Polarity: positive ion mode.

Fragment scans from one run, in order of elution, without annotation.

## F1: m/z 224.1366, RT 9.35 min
peak_list <- data.frame(mz = c(165.055, 91.054, 121.064, 93.070, 166.058, 149.024, 77.043, 94.073, 135.102, 139.034, 165.085, 200.042, 105.043, 164.046, 77.035, 97.008, 106.990, 109.063),
  intensity = c(100.0, 51.4, 43.5, 25.9, 23.0, 19.3, 13.7, 9.5, 8.6, 8.3, 8.3, 7.6, 7.3, 7.3, 7.1, 7.1, 7.1, 7.1))

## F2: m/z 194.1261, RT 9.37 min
peak_list <- data.frame(mz = c(135.043, 105.070, 133.064, 109.963, 105.062, 136.045, 107.053, 103.058, 111.009, 149.042, 108.049, 164.994, 89.042, 138.065, 107.045, 135.067, 178.035, 166.080),
  intensity = c(100.0, 35.8, 35.5, 18.3, 17.8, 15.6, 14.2, 13.9, 10.8, 10.0, 9.7, 9.7, 9.2, 9.2, 8.9, 8.6, 8.3, 8.1))

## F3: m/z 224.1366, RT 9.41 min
peak_list <- data.frame(mz = c(165.055, 121.066, 91.053, 93.070, 165.065, 166.055, 164.041, 119.051, 177.954, 222.108, 180.090, 131.978, 178.129, 105.046, 89.038, 120.958, 147.069, 132.965),
  intensity = c(100.0, 47.2, 36.8, 35.6, 16.7, 13.9, 7.2, 6.0, 5.5, 5.2, 5.0, 4.6, 4.6, 4.4, 4.3, 4.3, 4.3, 4.1))

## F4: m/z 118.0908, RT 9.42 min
peak_list <- data.frame(mz = c(118.087, 110.848, 103.062, 111.994, 114.002, 113.961),
  intensity = c(100.0, 14.4, 8.0, 6.8, 5.7, 4.9))

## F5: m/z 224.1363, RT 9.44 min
peak_list <- data.frame(mz = c(165.056, 93.069, 91.054, 121.063, 206.080, 119.050, 103.055, 77.040, 79.057, 121.099, 198.991, 90.902, 120.052, 121.027, 97.027, 163.075, 222.110, 135.045),
  intensity = c(100.0, 73.0, 64.2, 51.6, 27.6, 24.6, 23.8, 17.3, 15.0, 11.4, 10.6, 9.7, 9.7, 9.7, 9.4, 9.4, 9.4, 8.8))

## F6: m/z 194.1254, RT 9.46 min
peak_list <- data.frame(mz = c(135.044, 107.048, 105.068, 192.137, 106.073, 151.943, 133.064, 125.002, 108.054, 135.065, 136.049, 76.928, 138.072, 118.068, 150.150, 176.983, 77.038, 159.962),
  intensity = c(100.0, 47.9, 25.1, 24.4, 17.2, 13.9, 13.4, 11.5, 11.2, 10.8, 8.6, 8.4, 8.4, 8.1, 7.4, 7.4, 7.2, 7.2))

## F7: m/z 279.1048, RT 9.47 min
peak_list <- data.frame(mz = c(149.022, 176.982, 219.058, 177.979, 153.955, 203.003, 203.998, 178.995, 173.008, 235.145, 154.965, 194.992, 136.953, 149.079, 154.957, 179.079, 91.055, 173.050),
  intensity = c(100.0, 63.2, 32.0, 20.7, 17.2, 14.5, 14.3, 12.4, 11.2, 11.2, 11.0, 10.7, 10.3, 10.3, 10.3, 9.5, 9.3, 9.3))

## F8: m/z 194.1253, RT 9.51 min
peak_list <- data.frame(mz = c(135.044, 107.049, 133.062, 89.040, 105.065, 165.010, 174.006, 189.944, 107.075, 130.014, 160.051, 148.990, 92.905, 105.073, 107.063, 148.120, 97.008, 118.040),
  intensity = c(100.0, 49.6, 25.2, 15.4, 11.0, 10.7, 10.1, 9.6, 9.3, 9.3, 9.3, 8.4, 8.1, 8.1, 8.1, 7.8, 7.5, 7.5))

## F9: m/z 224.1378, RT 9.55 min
peak_list <- data.frame(mz = c(224.134, 165.056, 121.063, 91.054, 93.071, 93.068, 93.075, 166.059, 155.978, 165.084, 91.065, 122.079, 116.980, 117.064, 102.049, 119.045, 77.039, 178.121),
  intensity = c(100.0, 94.7, 63.1, 57.3, 56.4, 38.8, 37.7, 21.2, 19.8, 18.4, 15.6, 15.1, 14.8, 10.6, 10.3, 10.1, 9.8, 9.8))

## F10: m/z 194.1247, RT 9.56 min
peak_list <- data.frame(mz = c(135.044, 107.048, 135.056, 79.054, 136.050, 105.069, 102.945, 91.057, 147.019, 106.072, 171.026, 172.948, 118.045, 139.067, 149.965, 133.099, 116.933, 151.928),
  intensity = c(100.0, 51.8, 36.0, 25.2, 19.4, 17.6, 12.6, 12.2, 12.2, 11.9, 11.9, 11.9, 11.2, 11.2, 10.4, 10.1, 9.7, 9.7))

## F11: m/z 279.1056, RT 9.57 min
peak_list <- data.frame(mz = c(176.984, 153.957, 219.060, 149.023, 149.029, 148.991, 167.032, 183.032, 178.997, 189.110, 132.997, 136.953, 128.062, 173.048, 194.997, 196.014, 199.998, 166.998),
  intensity = c(100.0, 80.8, 51.6, 48.8, 39.1, 33.2, 32.4, 31.6, 25.0, 25.0, 21.9, 21.1, 20.3, 19.5, 19.5, 19.5, 18.8, 14.8))

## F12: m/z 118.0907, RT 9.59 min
peak_list <- data.frame(mz = c(118.087, 111.095, 86.014, 105.039, 115.983, 103.026),
  intensity = c(100.0, 7.5, 6.6, 6.6, 4.6, 2.9))

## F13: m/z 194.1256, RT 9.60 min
peak_list <- data.frame(mz = c(135.046, 107.049, 194.125, 105.071, 136.049, 133.066, 135.072, 167.101, 167.046, 97.989, 106.072, 123.961, 134.078, 102.046, 192.068, 146.964, 108.053, 122.034),
  intensity = c(100.0, 65.5, 37.3, 30.0, 22.8, 19.5, 10.4, 8.4, 8.1, 7.9, 7.9, 7.9, 7.9, 7.6, 7.6, 7.1, 6.3, 6.3))

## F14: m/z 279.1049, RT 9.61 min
peak_list <- data.frame(mz = c(149.024, 176.984, 219.059, 173.057, 153.959, 148.991, 197.009, 183.033, 158.977, 171.032, 149.044, 181.983, 150.031, 178.984, 219.017, 195.005, 121.034, 178.998),
  intensity = c(100.0, 81.6, 58.1, 32.9, 30.3, 26.4, 20.0, 19.7, 18.4, 18.1, 17.4, 17.4, 17.1, 16.8, 14.8, 14.5, 14.2, 14.2))

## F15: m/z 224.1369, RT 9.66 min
peak_list <- data.frame(mz = c(165.055, 93.070, 121.064, 121.066, 91.054, 119.048, 166.061, 92.055, 135.044, 93.083, 120.047, 93.093, 102.048, 132.970, 179.148, 77.038, 115.052, 107.047),
  intensity = c(100.0, 64.6, 42.8, 31.7, 29.2, 14.8, 11.0, 10.5, 10.2, 9.1, 7.1, 6.9, 5.9, 5.9, 5.7, 5.5, 5.3, 5.2))

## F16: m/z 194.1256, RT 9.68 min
peak_list <- data.frame(mz = c(135.045, 105.071, 107.049, 133.068, 138.067, 136.049, 135.059, 147.082, 108.053, 173.006, 177.044, 91.054, 106.072, 138.088, 107.071, 146.096, 167.072, 169.967),
  intensity = c(100.0, 51.2, 21.3, 20.5, 15.4, 15.0, 13.9, 6.8, 6.6, 6.6, 6.6, 6.4, 6.1, 6.1, 5.9, 5.9, 5.7, 5.7))

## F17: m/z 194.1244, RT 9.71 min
peak_list <- data.frame(mz = c(135.045, 194.122, 107.050, 133.065, 136.049, 89.040, 138.067, 95.048, 134.063, 118.066, 125.000, 162.048, 176.975, 178.134, 133.081, 165.034, 104.065, 105.068),
  intensity = c(100.0, 34.0, 33.5, 23.5, 17.0, 11.9, 10.7, 9.2, 8.7, 8.1, 8.1, 6.9, 6.9, 6.9, 6.7, 6.5, 6.3, 6.0))

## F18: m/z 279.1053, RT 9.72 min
peak_list <- data.frame(mz = c(149.024, 176.984, 153.958, 201.049, 148.988, 219.058, 135.948, 95.004, 200.000, 121.027, 238.053, 179.005, 132.994, 136.950, 191.047, 154.963, 205.019, 192.056),
  intensity = c(100.0, 67.3, 40.1, 38.8, 35.0, 34.3, 20.4, 19.7, 19.0, 17.7, 17.0, 16.3, 16.0, 14.6, 14.6, 13.9, 13.6, 12.6))

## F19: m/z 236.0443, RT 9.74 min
peak_list <- data.frame(mz = c(125.003, 177.055, 193.032, 147.951, 176.021, 213.946, 100.971, 183.956, 193.949, 116.016, 153.939, 190.128, 223.039, 139.942, 91.054, 151.026, 195.022, 205.009),
  intensity = c(100.0, 44.6, 36.4, 27.3, 25.6, 25.6, 24.8, 24.8, 24.0, 23.1, 23.1, 23.1, 23.1, 22.3, 21.5, 19.8, 19.8, 19.8))

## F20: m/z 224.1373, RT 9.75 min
peak_list <- data.frame(mz = c(165.054, 91.055, 93.070, 121.065, 165.080, 94.077, 163.114, 120.064, 151.968, 166.057, 179.054, 131.085, 105.072, 177.050, 84.944, 108.914, 109.063, 119.061),
  intensity = c(100.0, 55.4, 54.6, 49.5, 10.7, 9.6, 7.3, 6.4, 6.4, 6.2, 6.2, 6.0, 5.8, 5.8, 5.5, 5.5, 5.5, 5.3))

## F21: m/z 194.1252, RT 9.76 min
peak_list <- data.frame(mz = c(135.043, 107.049, 105.069, 79.057, 140.034, 133.078, 150.952, 169.024, 151.953, 95.048, 105.079, 136.077, 98.989, 90.041, 129.871, 141.087, 90.049, 89.038),
  intensity = c(100.0, 42.5, 15.0, 14.6, 6.5, 6.3, 6.3, 6.3, 6.1, 5.7, 5.7, 5.7, 5.5, 5.4, 5.4, 5.4, 5.0, 4.8))

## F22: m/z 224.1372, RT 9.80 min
peak_list <- data.frame(mz = c(165.055, 91.054, 93.070, 79.056, 121.062, 103.054, 119.051, 166.057, 122.062, 147.092, 121.070, 122.070, 82.940, 129.061, 196.932, 199.038, 222.115, 91.965),
  intensity = c(100.0, 80.4, 48.1, 26.0, 19.3, 18.1, 13.5, 13.5, 10.7, 9.9, 8.7, 8.7, 7.9, 7.9, 7.4, 7.4, 7.4, 7.1))

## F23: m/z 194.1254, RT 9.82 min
peak_list <- data.frame(mz = c(135.043, 107.048, 105.068, 136.049, 133.063, 133.070, 192.136, 108.054, 79.051, 131.955, 135.086, 175.125, 105.046, 119.088, 90.047, 138.065, 125.002, 123.963),
  intensity = c(100.0, 74.2, 35.2, 24.7, 21.1, 19.9, 15.5, 13.0, 8.9, 8.9, 8.9, 8.3, 8.0, 7.8, 7.5, 7.5, 7.2, 6.9))

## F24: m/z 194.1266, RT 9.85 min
peak_list <- data.frame(mz = c(135.045, 107.051, 105.069, 133.066, 91.054, 125.004, 138.049, 138.067, 106.062, 77.040, 139.052, 123.961, 103.056, 137.038, 105.093, 168.965, 105.086, 106.070),
  intensity = c(100.0, 92.3, 71.3, 40.0, 31.3, 20.0, 20.0, 19.5, 17.4, 16.4, 16.4, 15.9, 15.4, 15.4, 14.9, 14.9, 14.4, 13.8))

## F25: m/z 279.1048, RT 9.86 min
peak_list <- data.frame(mz = c(176.984, 219.060, 149.022, 201.045, 177.984, 173.053, 194.994, 179.001, 197.004, 167.033, 238.044, 158.975, 163.974, 226.895, 236.037, 236.045, 118.978, 153.955),
  intensity = c(100.0, 83.2, 63.9, 26.7, 26.4, 21.2, 21.2, 19.5, 18.5, 17.5, 16.3, 15.8, 14.1, 13.3, 12.8, 12.6, 12.3, 11.6))

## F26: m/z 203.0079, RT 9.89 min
peak_list <- data.frame(mz = c(84.960, 176.988, 131.973, 148.964, 90.947, 200.079, 102.972, 143.989, 86.944, 150.988, 167.105, 185.986, 194.992, 134.983, 117.960, 191.982, 99.044, 106.941),
  intensity = c(100.0, 60.4, 40.5, 36.2, 30.2, 29.3, 28.4, 28.4, 26.7, 25.9, 25.9, 25.9, 25.0, 24.1, 23.3, 23.3, 22.4, 22.4))

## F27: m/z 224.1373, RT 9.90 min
peak_list <- data.frame(mz = c(165.057, 93.070, 91.055, 93.078, 165.073, 164.045, 92.061, 121.056, 119.050, 121.064, 181.045, 222.117, 164.074, 88.038, 151.026, 118.040, 125.002, 94.073),
  intensity = c(100.0, 55.7, 22.5, 17.2, 16.5, 16.3, 12.7, 10.6, 10.2, 9.1, 8.5, 7.6, 7.4, 7.2, 7.0, 6.8, 6.8, 6.6))

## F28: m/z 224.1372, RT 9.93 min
peak_list <- data.frame(mz = c(165.055, 91.055, 93.071, 121.065, 103.053, 119.048, 77.040, 155.976, 163.042, 98.989, 166.068, 191.083, 94.073, 89.038, 115.058, 171.016, 185.942, 195.155),
  intensity = c(100.0, 84.1, 68.6, 64.6, 20.3, 11.5, 11.1, 10.3, 9.6, 6.9, 6.7, 6.7, 6.3, 5.9, 5.9, 5.9, 5.9, 5.7))

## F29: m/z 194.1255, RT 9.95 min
peak_list <- data.frame(mz = c(135.044, 105.071, 107.049, 106.081, 151.976, 105.087, 116.953, 136.051, 140.951, 89.039, 169.955, 122.038, 94.902, 95.051, 79.054, 107.058, 163.997, 192.139),
  intensity = c(100.0, 23.3, 19.2, 18.7, 8.0, 7.5, 7.5, 7.3, 7.3, 6.8, 6.8, 6.6, 6.3, 6.3, 5.6, 5.6, 5.6, 5.6))

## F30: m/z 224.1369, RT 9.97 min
peak_list <- data.frame(mz = c(165.057, 93.070, 121.065, 91.057, 119.048, 165.073, 166.062, 166.071, 79.061, 178.124, 163.042, 105.029, 98.980, 215.110, 130.976, 164.968, 166.046, 103.056),
  intensity = c(100.0, 43.0, 31.1, 21.1, 14.1, 13.8, 13.3, 10.0, 9.8, 9.1, 7.0, 6.1, 6.0, 5.8, 5.5, 5.5, 5.5, 5.3))
